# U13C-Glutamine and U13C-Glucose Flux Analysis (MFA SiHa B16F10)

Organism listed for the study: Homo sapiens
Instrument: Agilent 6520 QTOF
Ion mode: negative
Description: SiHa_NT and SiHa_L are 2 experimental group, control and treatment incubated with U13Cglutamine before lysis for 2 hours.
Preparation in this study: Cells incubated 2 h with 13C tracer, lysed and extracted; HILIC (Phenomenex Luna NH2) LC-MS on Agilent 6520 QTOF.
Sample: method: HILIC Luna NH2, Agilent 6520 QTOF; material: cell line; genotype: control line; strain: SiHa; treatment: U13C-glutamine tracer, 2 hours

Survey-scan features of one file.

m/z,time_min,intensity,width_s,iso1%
233.154,2.57,2.8e3,8,-
443.130,2.57,2.0e3,19,34
212.079,2.57,1.7e3,19,-
678.547,2.57,1.3e3,9,-
297.046,2.57,1.2e3,7,-
480.175,2.57,1.0e3,19,-
121.040,2.57,1.0e3,27,-
611.359,2.57,1.0e3,11,54
939.999,2.57,9.6e2,24,-
91.022,2.57,9.3e2,13,-
174.958,2.57,9.2e2,22,-
352.855,2.59,9.6e2,21,-
388.815,2.59,9.6e2,35,-
166.046,2.59,9.1e2,13,-
235.180,2.60,3.2e3,13,-
278.174,2.60,1.4e3,12,-
552.336,2.62,3.1e3,19,-
982.999,2.62,1.9e3,159,-
329.218,2.62,1.2e3,15,-
727.992,2.62,1.1e3,25,-
530.303,2.62,1.1e3,16,-
635.208,2.64,1.1e3,31,-
393.285,2.64,9.3e2,18,-
604.347,2.65,1.2e3,14,-
134.046,2.67,2.6e3,14,-
594.379,2.67,2.1e3,17,46
585.362,2.67,1.6e3,15,-
628.353,2.67,1.2e3,15,-
115.076,2.67,8.9e2,31,-
541.334,2.67,8.9e2,22,-
480.313,2.69,2.1e3,15,-
435.253,2.69,1.8e3,11,34
602.343,2.69,1.8e3,14,-
492.342,2.69,1.6e3,18,-
538.345,2.69,1.3e3,15,-
506.328,2.69,1.2e3,22,-
564.349,2.69,1.2e3,14,46
112.051,2.69,1.2e3,33,-
596.386,2.69,1.1e3,13,-
553.335,2.69,1.1e3,7,-
296.084,2.69,1.0e3,18,-
677.539,2.69,9.0e2,7,-
437.267,2.70,2.2e3,14,-
540.339,2.70,2.1e3,17,-
473.224,2.70,2.0e3,7,-
592.361,2.70,1.1e3,17,53
578.353,2.70,9.6e2,9,-
409.238,2.72,2.5e3,19,-
208.072,2.72,1.5e3,54,-
356.102,2.72,1.3e3,17,-
486.144,2.72,9.3e2,10,-
610.399,2.72,9.3e2,15,-
508.339,2.74,1.9e3,17,-
463.297,2.74,1.0e3,17,-
608.396,2.74,9.7e2,11,-
994.938,2.74,9.5e2,17,-
484.132,2.74,9.4e2,12,-
401.136,2.75,1.6e3,15,-
374.139,2.75,1.5e3,14,-
521.333,2.75,8.9e2,20,-
944.938,2.77,8.9e2,16,-
363.020,2.79,2.0e3,28,-
435.262,2.79,1.4e3,7,-
731.536,2.79,8.9e2,7,-
361.007,2.82,2.4e3,56,-
218.041,2.84,1.7e3,30,-
880.023,2.84,1.3e3,90,-
149.046,2.84,1.1e3,8,-
255.086,2.85,9.2e2,18,-
362.018,2.85,9.1e2,21,-
556.172,2.87,1.0e3,20,-
171.140,2.87,9.2e2,13,-
413.128,2.87,9.0e2,17,-
153.017,2.89,1.4e3,32,-
548.172,2.89,1.1e3,12,-
243.057,2.89,9.0e2,14,-
279.086,2.90,9.8e2,14,-
473.094,2.90,9.4e2,48,-
402.136,2.90,8.9e2,11,-
433.138,2.94,1.9e3,17,-
284.044,2.94,1.7e3,28,-
474.287,2.94,1.2e3,9,-
375.133,2.95,8.9e2,16,-
483.295,2.97,1.7e3,9,-
215.165,2.97,9.2e2,34,-
473.281,2.99,3.1e3,18,36
148.991,2.99,1.5e3,74,-
322.212,2.99,1.2e3,15,-
336.229,2.99,1.1e3,14,-
469.284,3.00,1.4e3,19,-
841.504,3.00,1.4e3,20,-
439.271,3.02,2.2e3,15,26
430.086,3.02,1.5e3,14,-
212.075,3.02,1.3e3,10,-
513.303,3.02,1.2e3,9,-
323.190,3.04,2.7e3,17,18
425.256,3.04,2.3e3,17,-
549.185,3.04,1.3e3,16,-
527.324,3.04,1.2e3,9,-
792.493,3.04,1.1e3,16,-
588.438,3.05,2.1e3,20,38
719.531,3.05,1.6e3,22,-
483.300,3.05,1.5e3,13,-
844.523,3.05,1.2e3,16,-
559.187,3.05,1.2e3,53,-
352.220,3.05,1.1e3,9,-
455.266,3.05,1.0e3,14,-
638.419,3.05,9.1e2,20,-
493.330,3.07,1.0e3,8,-
400.128,3.07,9.7e2,8,-
381.232,3.09,2.8e3,16,-
397.227,3.09,1.8e3,16,39
791.487,3.09,1.8e3,18,-
411.241,3.09,1.7e3,16,33
377.238,3.09,1.4e3,14,-
527.316,3.09,1.2e3,10,-
817.502,3.10,2.5e3,18,46
363.221,3.10,2.2e3,18,-
843.516,3.10,2.1e3,17,-
250.144,3.10,1.5e3,17,-
659.510,3.10,1.3e3,19,-
846.544,3.10,1.2e3,20,-
485.282,3.10,1.0e3,18,-
614.454,3.12,2.7e3,22,45
793.502,3.12,2.0e3,21,54
281.108,3.12,1.2e3,12,-
243.064,3.12,1.1e3,13,-
513.309,3.12,1.1e3,10,-
353.201,3.14,2.6e3,18,-
359.118,3.14,1.8e3,14,-
463.294,3.14,1.7e3,23,-
441.253,3.14,1.1e3,16,-
275.104,3.14,1.0e3,20,-
431.101,3.14,1.0e3,8,-
467.305,3.15,2.8e3,25,33
771.560,3.15,2.8e3,12,54
845.533,3.15,2.7e3,18,-
524.281,3.15,1.5e3,20,-
501.283,3.15,1.2e3,24,-
556.168,3.15,1.0e3,5,-
462.299,3.17,2.1e3,18,-
493.342,3.17,2.1e3,17,31
660.844,3.17,1.9e3,15,28
795.518,3.17,1.5e3,27,65
277.075,3.17,1.4e3,36,-
526.292,3.17,1.1e3,18,-
810.532,3.17,9.4e2,27,-
452.278,3.19,1.8e3,18,38
327.183,3.19,1.5e3,7,-
243.061,3.19,1.4e3,20,-
239.073,3.19,1.3e3,12,-
280.165,3.19,9.3e2,15,-
464.312,3.20,3.1e3,19,-
685.528,3.20,1.5e3,24,-
121.044,3.20,1.1e3,7,-
183.016,3.20,9.1e2,20,-
284.263,3.20,9.1e2,10,-
338.114,3.22,1.2e3,24,-
335.193,3.24,2.0e3,9,-
183.074,3.24,1.6e3,10,-
303.201,3.24,1.5e3,13,-
263.097,3.24,1.3e3,12,-
298.990,3.24,1.2e3,53,-
822.534,3.25,2.6e3,22,-
309.101,3.25,2.3e3,43,-
797.535,3.25,1.5e3,36,73
886.560,3.25,1.3e3,20,-
556.174,3.25,1.2e3,22,-
363.016,3.25,1.2e3,9,-
836.545,3.27,2.8e3,22,63
694.500,3.27,1.1e3,23,-
498.264,3.27,1.1e3,20,-
720.526,3.27,1.0e3,23,-
771.538,3.29,2.5e3,11,60
481.307,3.29,1.8e3,20,-
763.554,3.29,1.7e3,7,-
736.528,3.29,1.5e3,4,-
848.548,3.29,1.4e3,25,-
251.128,3.29,1.1e3,9,-
242.078,3.29,1.0e3,18,-
389.300,3.29,1.0e3,12,-
558.184,3.29,9.4e2,44,-
388.251,3.30,1.6e3,22,-
125.025,3.30,1.2e3,15,-
749.552,3.32,1.8e3,22,-
313.165,3.32,1.7e3,18,-
555.158,3.32,1.2e3,41,-
247.058,3.32,1.1e3,13,-
307.164,3.34,2.0e3,14,-
251.131,3.34,1.2e3,11,-
602.450,3.34,1.1e3,19,-
353.136,3.34,1.1e3,10,-
413.130,3.34,9.6e2,72,-
720.511,3.34,9.4e2,6,-
193.054,3.35,2.3e3,67,-
557.171,3.35,2.3e3,53,-
417.074,3.35,2.0e3,47,-
912.574,3.35,1.8e3,21,58
280.981,3.35,1.2e3,13,-
838.536,3.35,1.2e3,8,-
187.041,3.35,9.8e2,33,-
276.084,3.35,9.1e2,13,-
399.116,3.37,3.2e3,106,-
823.546,3.37,1.2e3,11,-
125.023,3.37,1.1e3,16,-
118.980,3.37,1.1e3,34,-
666.445,3.37,1.0e3,21,52
786.528,3.37,9.8e2,20,-
777.568,3.37,9.3e2,29,-
153.014,3.37,9.2e2,8,-
750.544,3.37,9.1e2,21,-
223.100,3.39,2.7e3,16,-
862.562,3.39,2.2e3,20,45
284.042,3.39,1.8e3,28,-
717.473,3.39,1.0e3,21,-
401.130,3.40,2.3e3,99,-
373.138,3.40,1.7e3,47,-
218.040,3.42,1.7e3,20,-
863.581,3.42,1.2e3,17,-
307.084,3.42,1.0e3,39,-
769.505,3.44,1.6e3,24,-
281.107,3.44,1.3e3,11,-
166.050,3.44,9.8e2,13,-
865.520,3.45,1.1e3,16,47
340.120,3.47,1.1e3,41,-
465.165,3.50,1.7e3,20,-
406.157,3.50,1.4e3,10,-
642.484,3.50,1.3e3,10,66
187.043,3.50,9.4e2,10,-
383.320,3.50,9.1e2,19,-
524.304,3.50,8.9e2,11,-
179.178,3.50,8.9e2,10,-
398.124,3.52,1.2e3,20,-
812.541,3.52,1.1e3,24,-
521.334,3.52,1.0e3,17,-
280.978,3.52,9.6e2,7,-
298.072,3.54,1.4e3,17,-
739.527,3.54,1.4e3,20,-
201.024,3.54,1.2e3,17,-
496.283,3.54,1.0e3,12,-
355.272,3.54,9.8e2,12,-
770.517,3.54,9.6e2,9,-
221.014,3.54,9.0e2,27,-
331.265,3.55,2.5e3,39,-
738.522,3.55,1.6e3,33,-
284.037,3.55,1.5e3,15,-
338.114,3.55,1.4e3,10,-
510.311,3.55,1.2e3,21,-
692.461,3.55,9.2e2,25,-
577.390,3.55,9.1e2,14,-
499.360,3.55,9.0e2,13,-
508.298,3.57,2.5e3,13,-
799.547,3.57,1.8e3,22,-
361.007,3.57,1.6e3,71,-
397.334,3.57,1.2e3,23,-
564.354,3.57,9.5e2,20,-
772.520,3.57,9.3e2,16,-
282.034,3.59,2.1e3,111,-
121.035,3.59,1.2e3,48,-
205.051,3.59,1.1e3,21,-
493.313,3.59,9.7e2,9,-
333.278,3.59,9.6e2,12,-
195.069,3.60,2.7e3,17,-
311.296,3.60,2.3e3,8,-
642.487,3.60,1.5e3,17,-
720.494,3.60,1.3e3,19,-
511.320,3.60,1.0e3,20,-
415.144,3.60,9.2e2,58,-
379.251,3.62,3.1e3,23,-
737.531,3.62,3.1e3,21,-
309.279,3.62,2.5e3,24,-
284.042,3.62,1.8e3,14,-
373.140,3.62,1.3e3,7,-
638.451,3.62,1.3e3,25,-
733.514,3.62,9.0e2,18,-
183.074,3.64,1.7e3,9,-
527.359,3.64,1.1e3,6,-
766.539,3.64,9.0e2,27,-
311.292,3.65,2.2e3,22,-
760.505,3.65,1.5e3,19,-
496.276,3.65,1.3e3,14,-
358.237,3.65,1.1e3,9,-
688.543,3.67,2.2e3,29,-
307.263,3.67,1.7e3,21,-
180.131,3.67,1.7e3,13,-
495.344,3.67,1.7e3,19,-
295.262,3.67,1.3e3,15,-
210.082,3.67,1.0e3,7,-
365.339,3.67,9.3e2,22,-
280.980,3.67,9.1e2,31,-
365.263,3.67,9.0e2,9,-
483.295,3.69,1.8e3,23,-
380.254,3.69,1.2e3,10,-
398.125,3.69,1.0e3,5,-
61.989,3.70,1.5e3,44,-
279.158,3.70,1.3e3,22,-
883.635,3.70,1.2e3,22,47
701.557,3.70,1.1e3,23,-
241.071,3.70,9.9e2,6,-
313.229,3.70,9.7e2,11,-
800.545,3.72,2.5e3,34,-
293.178,3.72,1.9e3,14,-
277.218,3.72,1.6e3,7,-
888.577,3.72,1.2e3,27,63
527.354,3.72,1.1e3,11,-
196.127,3.72,1.0e3,22,-
775.556,3.74,2.3e3,29,-
271.228,3.74,2.2e3,24,-
739.532,3.74,1.0e3,9,-
132.092,3.75,3.2e3,59,-
298.303,3.75,2.3e3,20,-
304.235,3.75,1.6e3,22,-
170.080,3.75,1.4e3,57,-
481.294,3.75,1.3e3,25,-
275.103,3.75,9.7e2,29,-
339.322,3.75,9.4e2,29,-
751.529,3.75,9.2e2,31,-
718.481,3.77,1.2e3,26,-
451.289,3.77,9.8e2,13,-
256.379,3.77,9.0e2,11,-
267.232,3.79,3.1e3,21,-
467.316,3.79,2.5e3,24,-
406.160,3.79,2.3e3,19,-
860.614,3.79,1.8e3,29,52
373.155,3.79,1.6e3,6,-
457.310,3.79,1.1e3,19,-
377.239,3.79,1.0e3,11,-
825.552,3.79,9.0e2,52,-
801.549,3.80,1.6e3,31,-
277.215,3.80,1.4e3,23,-
351.129,3.80,1.2e3,14,-
177.042,3.80,1.1e3,69,-
744.498,3.80,9.4e2,15,-
341.130,3.82,1.4e3,16,-
477.312,3.82,1.3e3,13,51
914.590,3.82,9.7e2,18,-
818.635,3.84,2.0e3,24,-
750.527,3.84,1.8e3,34,-
328.129,3.84,1.8e3,7,-
304.055,3.84,1.2e3,21,-
669.446,3.84,9.0e2,21,-
859.615,3.85,3.0e3,19,-
840.554,3.85,2.3e3,39,-
555.276,3.85,1.7e3,11,-
235.180,3.85,1.6e3,54,-
251.201,3.85,1.4e3,20,-
791.532,3.85,1.4e3,36,-
298.245,3.85,1.3e3,9,-
259.246,3.85,1.1e3,19,-
317.124,3.85,9.6e2,12,-
213.090,3.85,9.1e2,15,-
208.071,3.87,1.5e3,76,-
714.509,3.87,1.0e3,30,-
307.084,3.87,1.0e3,27,-
437.309,3.89,2.6e3,25,33
737.504,3.89,2.3e3,19,52
477.306,3.89,1.4e3,21,-
735.535,3.89,1.1e3,27,-
171.007,3.89,1.0e3,9,-
328.136,3.90,2.1e3,4,-
433.283,3.90,1.5e3,18,-
851.561,3.90,1.2e3,32,-
706.481,3.90,1.1e3,17,-
291.101,3.90,1.0e3,22,-
388.178,3.90,9.7e2,5,-
407.154,3.90,9.4e2,20,-
555.270,3.92,1.9e3,28,-
465.161,3.92,1.7e3,23,-
845.600,3.92,1.4e3,18,66
819.618,3.92,1.1e3,17,-
744.507,3.92,9.9e2,10,-
686.476,3.94,2.2e3,24,-
226.020,3.94,1.5e3,13,-
225.088,3.94,1.2e3,9,-
343.224,3.94,9.2e2,17,-
814.555,3.95,2.7e3,36,-
163.060,3.95,1.7e3,67,-
298.242,3.95,1.5e3,9,-
407.265,3.95,1.2e3,28,-
247.058,3.95,1.2e3,35,-
223.024,3.95,8.9e2,17,-
95.014,3.97,2.9e3,100,-
548.174,3.97,2.5e3,91,-
734.532,3.97,2.2e3,28,-
343.164,3.97,1.6e3,38,-
304.052,3.97,1.5e3,39,-
309.104,3.97,1.2e3,30,-
57.035,3.97,9.9e2,65,-
148.994,3.97,9.6e2,9,-
850.559,3.99,2.2e3,27,-
90.029,3.99,2.1e3,60,-
449.283,3.99,1.5e3,10,-
866.564,3.99,1.4e3,30,-
841.543,3.99,1.4e3,17,-
240.081,3.99,1.4e3,14,-
229.144,3.99,1.2e3,25,-
816.547,3.99,1.1e3,41,-
722.522,3.99,9.2e2,11,-
465.314,3.99,9.1e2,6,-
824.544,4.00,1.5e3,34,51
